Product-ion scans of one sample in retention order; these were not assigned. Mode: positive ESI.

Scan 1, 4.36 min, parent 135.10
105.0701|748
107.0493|2759
107.0858|10000

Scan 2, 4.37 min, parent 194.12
107.0493|406
135.0439|3511
136.1116|593
141.9703|1023
142.9782|668
147.9572|152
166.0863|442
170.9726|2374
179.0937|223
194.1172|10000

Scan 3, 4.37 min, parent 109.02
104.9500|8428
107.0493|10000

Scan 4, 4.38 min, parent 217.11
101.0601|679
111.0445|6199
129.0546|591
129.0695|1091
155.0702|10000
167.0577|466
173.0807|9891
193.9471|1243
199.0956|684

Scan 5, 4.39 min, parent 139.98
116.9662|10000
139.9820|7480

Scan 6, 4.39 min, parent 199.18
100.0760|4490
106.9921|2988
107.8443|562
111.1169|10000
125.0025|3994
158.0028|3569
163.1470|817
193.9468|691
199.1804|9229

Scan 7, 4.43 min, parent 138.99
111.0808|488
113.9638|2539
115.9704|10000
116.9721|2451
121.0285|6680
121.0650|684
121.1011|1761
131.9747|457

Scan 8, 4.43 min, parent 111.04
102.9563|10000

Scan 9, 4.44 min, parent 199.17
100.0762|4929
105.0082|530
106.9922|2615
111.1172|10000
121.1014|650
125.0026|3228
158.0026|1348
176.0125|649

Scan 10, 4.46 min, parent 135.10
105.0703|578
107.0496|1898
107.0858|10000
109.0656|495
124.0381|458

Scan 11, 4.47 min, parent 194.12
107.0494|194
135.0440|3760
136.1120|659
141.9701|1698
142.9783|607
153.1270|171
156.9573|156
170.9728|1775
194.1173|10000

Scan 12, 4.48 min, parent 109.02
109.0651|4661
109.0763|5288
109.1014|10000

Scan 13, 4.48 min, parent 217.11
101.0603|811
111.0440|4544
129.0698|1044
155.0699|10000
173.0805|5998
193.9474|1890
199.0956|542

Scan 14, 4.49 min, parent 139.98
116.9661|10000
139.9820|6826

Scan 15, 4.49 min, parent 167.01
102.9705|10000
107.0857|671
109.0650|592
120.9810|1786
121.0284|414
121.1013|1438
125.9643|616
125.9863|6284
143.9659|526
143.9753|651
143.9967|4705
149.0231|3193
149.0592|1279
149.0962|409
149.1324|514

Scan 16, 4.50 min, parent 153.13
107.0857|3899
109.1015|4019
111.0443|911
111.0808|809
111.9686|5845
117.0686|380
125.0598|1642
125.0965|447
129.9794|854
130.0170|629
135.1169|4565
153.1272|10000

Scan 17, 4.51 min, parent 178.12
119.0492|2568
150.0268|173
154.9410|323
154.9691|326
172.9525|1187
173.9010|138
178.1223|10000

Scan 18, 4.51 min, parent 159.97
113.9639|10000
131.9741|2703
141.9585|1486
159.9691|1119

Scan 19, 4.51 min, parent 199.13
100.0760|3748
106.9925|2297
111.1170|10000
125.0025|1070
158.0025|2382
193.9478|1116
199.1298|8291

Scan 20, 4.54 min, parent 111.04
111.0443|5762
111.0807|10000
111.0920|2153

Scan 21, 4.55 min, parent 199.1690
100.0760|2610
104.9104|404
106.9923|1567
111.1170|10000
125.0026|1416
158.0025|1324
163.1472|439

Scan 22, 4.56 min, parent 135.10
101.8720|516
105.0705|737
107.0495|3237
107.0857|10000

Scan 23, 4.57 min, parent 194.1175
107.0494|447
111.9685|192
135.0440|3740
136.1118|447
141.9702|1494
142.9783|634
170.9730|2546
194.1173|10000

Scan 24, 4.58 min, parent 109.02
109.0653|4292
109.0764|5635
109.1013|10000

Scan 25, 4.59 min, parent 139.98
111.9687|470
116.9662|10000
139.9820|7202

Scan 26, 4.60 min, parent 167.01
102.9706|10000
105.0336|511
107.0861|1604
109.0648|616
120.9810|1936
121.0285|2900
121.1014|795
123.0806|1600
125.9645|496
125.9863|7231
139.0390|453
143.9662|1412
143.9965|3823
149.0231|4573
149.0595|4211
149.0954|482
149.1323|504

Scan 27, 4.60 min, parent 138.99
113.9640|4338
115.9703|10000
116.9722|1702
121.0284|5991
121.0652|597
121.1013|2325
131.9745|580

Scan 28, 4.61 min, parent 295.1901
101.0237|3381
121.1014|800
133.1012|907
139.1116|2410
161.0958|1353
165.0544|761
175.1115|3152
179.1061|854
193.1223|4016
203.1064|1763
221.1168|10000
239.1273|1816
295.1896|570

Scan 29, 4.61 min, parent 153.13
101.0114|609
107.0859|4131
109.1013|4204
111.0443|1522
111.0803|652
111.9685|7764
117.9598|679
121.0287|598
125.0601|1437
129.9790|523
130.0170|619
135.1168|4441
153.1273|10000

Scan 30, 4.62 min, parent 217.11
101.0597|708
111.0444|4469
129.0545|2494
129.0698|1264
130.0316|910
135.0805|686
155.0700|9107
161.0959|636
173.0807|10000
189.0914|792
189.1274|630
193.9479|945

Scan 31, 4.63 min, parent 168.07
102.9705|845
116.9664|10000
122.0318|594
127.0562|501
139.9821|7978
144.9620|2633
150.0630|2881
154.9693|572
168.0737|5655

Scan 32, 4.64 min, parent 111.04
102.9572|10000

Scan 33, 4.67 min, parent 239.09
105.0337|686
192.9471|510
221.1162|552
239.0886|10000

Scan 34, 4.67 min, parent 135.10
105.0701|853
107.0494|2552
107.0858|10000
111.0459|429

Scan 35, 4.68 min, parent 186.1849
116.1076|1628
123.1166|224
162.9052|186
163.0024|277
186.1850|10000

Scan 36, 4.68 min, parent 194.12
107.0491|338
111.9686|153
135.0439|3462
136.1121|528
141.9703|1455
142.9780|399
147.9567|183
170.9731|2241
194.1173|10000

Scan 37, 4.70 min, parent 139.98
111.9686|505
116.9661|10000
139.9820|6626

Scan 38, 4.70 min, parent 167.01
102.9486|417
102.9706|10000
107.0858|1685
120.9810|2029
121.0285|1265
121.1015|493
125.9862|7266
143.9658|465
143.9756|458
143.9966|5298
149.0226|2791
149.0603|2108
149.1324|937

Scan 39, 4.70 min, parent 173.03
122.0193|4072
131.9297|1449
132.0034|3032
149.9401|1997
150.0141|10000

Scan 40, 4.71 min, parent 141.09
112.9669|762
116.9662|2515
116.9729|1187
117.9662|10000
118.9678|844
123.0804|2449
123.1168|3162
126.9720|2661
132.0267|539
141.0908|8555

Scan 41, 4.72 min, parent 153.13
107.0493|381
107.0860|4170
109.0649|375
109.1016|3462
111.0445|626
111.0801|1520
111.9686|8623
117.9591|445
125.0599|1865
129.9791|1744
135.1168|4578
147.9571|471
153.1273|10000

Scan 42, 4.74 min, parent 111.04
102.9566|10000
106.0354|8655

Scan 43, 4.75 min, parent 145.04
103.9558|1004
104.0087|434
121.9662|6333
122.0193|10000

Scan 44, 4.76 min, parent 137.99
113.9632|405
114.9710|10000
137.9868|5391

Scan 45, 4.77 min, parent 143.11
101.0713|4041
101.9502|2927
102.0128|681
107.0856|472
113.9640|751
114.9656|750
118.9672|441
119.9610|593
120.0237|10000
125.0595|469
125.0962|1462
132.9755|645
143.1064|2144

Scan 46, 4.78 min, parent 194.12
107.0492|475
135.0439|3958
136.1124|399
141.9702|1361
142.9781|577
156.9570|168
170.9729|2303
188.9234|172
194.1172|10000

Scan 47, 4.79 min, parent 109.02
101.6716|10000

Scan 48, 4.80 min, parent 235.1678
113.9637|586
127.8518|343
148.0766|362
161.0589|684
179.1056|1572
188.9247|402
211.9400|565
235.1687|10000

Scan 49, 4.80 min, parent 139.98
111.9686|587
116.9660|10000
139.9819|6587

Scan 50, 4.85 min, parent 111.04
102.9566|10000

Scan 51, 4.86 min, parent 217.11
101.0600|835
111.0442|6104
112.9812|536
129.0549|1072
129.0699|953
135.0802|484
151.9190|518
155.0698|10000
173.0806|8301
193.9464|1007
199.0952|637

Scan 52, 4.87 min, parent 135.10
107.0491|1230
107.0857|10000

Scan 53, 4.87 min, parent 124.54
101.9403|8238
107.0856|10000

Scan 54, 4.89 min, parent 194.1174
111.9682|204
135.0438|3857
136.1117|433
141.9702|1381
142.9780|392
170.9727|1875
194.1172|10000

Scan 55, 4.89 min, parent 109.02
109.0650|5591
109.0763|5293
109.1014|10000

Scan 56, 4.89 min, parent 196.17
105.0734|385
107.0523|346
108.0817|905
109.0888|529
113.9638|6235
125.0833|290
126.0912|4792
131.9736|1760
154.1225|341
163.1475|365
168.0732|1342
173.1358|2864
196.1691|10000

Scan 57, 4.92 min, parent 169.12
107.0857|10000
109.0651|563
109.1014|3486
111.0804|582
123.0802|600
123.1170|3557
133.1010|1592
141.0547|654
151.0754|542
151.1117|3564
169.1218|1777

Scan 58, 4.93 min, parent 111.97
106.1078|2441
111.9684|10000

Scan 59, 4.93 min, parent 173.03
122.0192|4399
131.9296|1830
132.0034|2966
149.9402|3018
150.0140|10000

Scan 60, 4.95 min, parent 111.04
107.0625|10000

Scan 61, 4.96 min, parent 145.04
103.9558|1025
104.0088|441
121.9662|6733
122.0193|10000

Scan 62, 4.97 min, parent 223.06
127.9123|447
139.9362|547
149.0232|10000
167.1069|610
176.9801|5356
177.0542|827
194.9906|682
198.9622|544
199.9962|5947
223.0627|4114

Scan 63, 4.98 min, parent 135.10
105.0703|768
107.0493|3188
107.0858|10000
109.0644|597
132.0843|515

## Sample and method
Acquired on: qExactive
Study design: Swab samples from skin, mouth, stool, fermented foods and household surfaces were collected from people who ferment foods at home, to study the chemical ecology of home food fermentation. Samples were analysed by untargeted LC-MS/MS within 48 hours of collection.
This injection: run type: blank; method: C18 reversed phase, positive mode, QExactive, data-dependent MS/MS
Data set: Fermentation Festival Samples GNPS
Tags: Fermentation
